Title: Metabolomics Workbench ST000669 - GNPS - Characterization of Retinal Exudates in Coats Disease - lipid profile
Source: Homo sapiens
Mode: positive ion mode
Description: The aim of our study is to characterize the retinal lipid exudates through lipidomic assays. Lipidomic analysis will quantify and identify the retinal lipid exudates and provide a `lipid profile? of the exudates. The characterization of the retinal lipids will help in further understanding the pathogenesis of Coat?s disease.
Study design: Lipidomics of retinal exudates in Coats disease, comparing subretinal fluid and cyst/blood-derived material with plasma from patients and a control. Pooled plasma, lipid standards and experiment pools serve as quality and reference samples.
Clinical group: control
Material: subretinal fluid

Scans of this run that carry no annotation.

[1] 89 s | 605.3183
**ABUNDANT (30-100%)** 605.319
**LESS ABUNDANT (10-30%)** 59.063
**LOW ABUNDANCE (0-10%)** 603.500 603.490 564.194 545.178 545.099 543.116 503.182 443.170 425.154 388.804 335.184

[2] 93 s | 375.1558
**ABUNDANT (30-100%)** 256.964 225.089 173.057 157.101 142.076
**LESS ABUNDANT (10-30%)** 274.972 229.930 129.081
**LOW ABUNDANCE (0-10%)** 339.149 316.006 294.876 255.963 254.891 229.921 216.952 203.144 194.965 115.059 98.978

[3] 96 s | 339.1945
**ABUNDANT (30-100%)** 189.126 133.065
**LESS ABUNDANT (10-30%)** 256.961 219.016 158.996
**LOW ABUNDANCE (0-10%)** 339.199 274.985 274.973 219.048 180.977 177.004 98.976

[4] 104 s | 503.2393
**ABUNDANT (30-100%)** 503.242
**LESS ABUNDANT (10-30%)** 459.175 119.085 105.069 88.113
**LOW ABUNDANCE (0-10%)** 486.352 486.299 486.276 459.161 444.263 420.975 416.231 416.215 397.154 383.131 338.973 249.114 133.084 133.067 119.046 88.124 59.063

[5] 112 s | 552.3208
**ABUNDANT (30-100%)** 552.322 88.112
**LESS ABUNDANT (10-30%)** 535.288 492.136
**LOW ABUNDANCE (0-10%)** 535.321 431.914 237.158 235.143 221.087 220.123 119.084

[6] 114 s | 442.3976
**ABUNDANT (30-100%)** 442.397
**LESS ABUNDANT (10-30%)** 407.342 281.181 59.062
**LOW ABUNDANCE (0-10%)** 401.206 341.182 281.171 88.121 88.112

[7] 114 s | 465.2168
**ABUNDANT (30-100%)** 465.221 331.145 237.163 235.147 220.125
**LESS ABUNDANT (10-30%)** 313.137 281.104 225.069 223.149 119.084
**LOW ABUNDANCE (0-10%)** 345.193 343.186 299.115 208.126 206.111 197.070 181.094 167.059 165.040 145.099 131.088 129.071

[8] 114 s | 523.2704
**ABUNDANT (30-100%)** 523.271 184.073
**LESS ABUNDANT (10-30%)** 505.356 59.063
**LOW ABUNDANCE (0-10%)** 463.199 449.198 359.174 104.108

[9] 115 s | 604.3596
**ABUNDANT (30-100%)** 604.361 88.113

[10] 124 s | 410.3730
**ABUNDANT (30-100%)** 410.370 59.063
**LOW ABUNDANCE (0-10%)** 393.310 369.206 149.022 88.113 59.084

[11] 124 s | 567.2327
**ABUNDANT (30-100%)** 567.235
**LESS ABUNDANT (10-30%)** 59.061
**LOW ABUNDANCE (0-10%)** 533.338 532.328 526.217 507.240 507.088 506.941 434.153 271.118 184.073 59.069

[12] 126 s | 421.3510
**ABUNDANT (30-100%)** 338.967 298.002 275.019 239.148
**LESS ABUNDANT (10-30%)** 326.050 314.005 257.004 169.065 133.083
**LOW ABUNDANCE (0-10%)** 240.987 198.950

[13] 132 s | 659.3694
**ABUNDANT (30-100%)** 659.372 129.103
**LESS ABUNDANT (10-30%)** 599.406 553.261 87.055
**LOW ABUNDANCE (0-10%)** 642.478 618.188 618.144 617.172 599.444 599.430 599.263 531.404 530.904 452.221 403.263 402.781 402.222 345.215 314.205 297.194 275.158

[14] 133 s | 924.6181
**ABUNDANT (30-100%)** 394.353 377.325 195.122
**LESS ABUNDANT (10-30%)** 924.608
**LOW ABUNDANCE (0-10%)** 531.271 510.351

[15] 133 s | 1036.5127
**ABUNDANT (30-100%)** 548.298 531.273
**LESS ABUNDANT (10-30%)** 1036.505
**LOW ABUNDANCE (0-10%)** 397.201 119.086

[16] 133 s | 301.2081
**ABUNDANT (30-100%)** 301.212
**LESS ABUNDANT (10-30%)** 180.978
**LOW ABUNDANCE (0-10%)** 283.291 255.113 253.266 245.069 241.034 240.990 133.107

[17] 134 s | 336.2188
**ABUNDANT (30-100%)** 313.208 295.191
**LOW ABUNDANCE (0-10%)** 319.291 319.265 256.951 215.147 151.095

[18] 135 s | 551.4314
**ABUNDANT (30-100%)** 551.432 534.284 295.194
**LESS ABUNDANT (10-30%)** 313.203 120.088 119.085
**LOW ABUNDANCE (0-10%)** 414.192 400.212 238.166 237.162 134.068 133.064

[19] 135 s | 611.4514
**ABUNDANT (30-100%)** 551.432 295.194
**LESS ABUNDANT (10-30%)** 611.454 355.219 313.204
**LOW ABUNDANCE (0-10%)** 569.438

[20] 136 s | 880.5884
**ABUNDANT (30-100%)** 548.301 531.275
**LESS ABUNDANT (10-30%)** 880.588
**LOW ABUNDANCE (0-10%)** 397.200 350.329 333.301 263.125 151.095 119.086

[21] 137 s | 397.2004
**ABUNDANT (30-100%)** 397.198 314.209 296.198 119.086
**LESS ABUNDANT (10-30%)** 356.222 337.209 135.078
**LOW ABUNDANCE (0-10%)** 374.222 356.154 316.987 315.156 295.194 295.179 274.971 263.126 256.961 231.068 216.942 113.057 107.085

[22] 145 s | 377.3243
**ABUNDANT (30-100%)** 256.964
**LESS ABUNDANT (10-30%)** 274.975
**LOW ABUNDANCE (0-10%)** 336.184 295.196 98.974

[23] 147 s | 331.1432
**ABUNDANT (30-100%)** 331.146 314.149 235.148 220.124 149.023 91.055
**LESS ABUNDANT (10-30%)** 313.137 281.108 271.940 251.141 206.086 205.100 150.027 92.058
**LOW ABUNDANCE (0-10%)** 282.257 251.151 237.168 236.119 225.070 147.081 145.101 98.981

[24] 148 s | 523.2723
**ABUNDANT (30-100%)** 523.270 403.209
**LESS ABUNDANT (10-30%)** 463.215 59.062
**LOW ABUNDANCE (0-10%)** 506.243 481.234 463.161 380.111 363.302 331.143 321.203 251.145 237.171 235.154 88.113

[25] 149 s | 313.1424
**ABUNDANT (30-100%)** 149.023 91.055
**LESS ABUNDANT (10-30%)** 239.073 205.099 205.082 59.067
**LOW ABUNDANCE (0-10%)** 295.196

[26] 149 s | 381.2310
**ABUNDANT (30-100%)** 321.209
**LESS ABUNDANT (10-30%)** 381.231 339.229
**LOW ABUNDANCE (0-10%)** 363.324 322.036 260.960 172.941 125.081

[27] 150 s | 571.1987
**ABUNDANT (30-100%)** 571.200 59.062
**LESS ABUNDANT (10-30%)** 240.084
**LOW ABUNDANCE (0-10%)** 513.143 272.048 91.055

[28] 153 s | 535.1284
**ABUNDANT (30-100%)** 535.128
**LESS ABUNDANT (10-30%)** 386.098 240.084 91.055
**LOW ABUNDANCE (0-10%)** 533.417 431.217 414.955 414.937 310.908 295.041 256.966 181.100

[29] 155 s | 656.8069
**ABUNDANT (30-100%)** 639.309 637.303 583.246
**LESS ABUNDANT (10-30%)** 656.808 582.243 581.240
**LOW ABUNDANCE (0-10%)** 654.331 640.313 638.307 527.184 526.183 525.180

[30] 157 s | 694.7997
**ABUNDANT (30-100%)** 694.802 686.292 656.281 637.301 581.245 579.534
**LESS ABUNDANT (10-30%)** 677.397 656.255 59.063
**LOW ABUNDANCE (0-10%)** 665.282 658.259 638.311 628.242 579.576 525.183
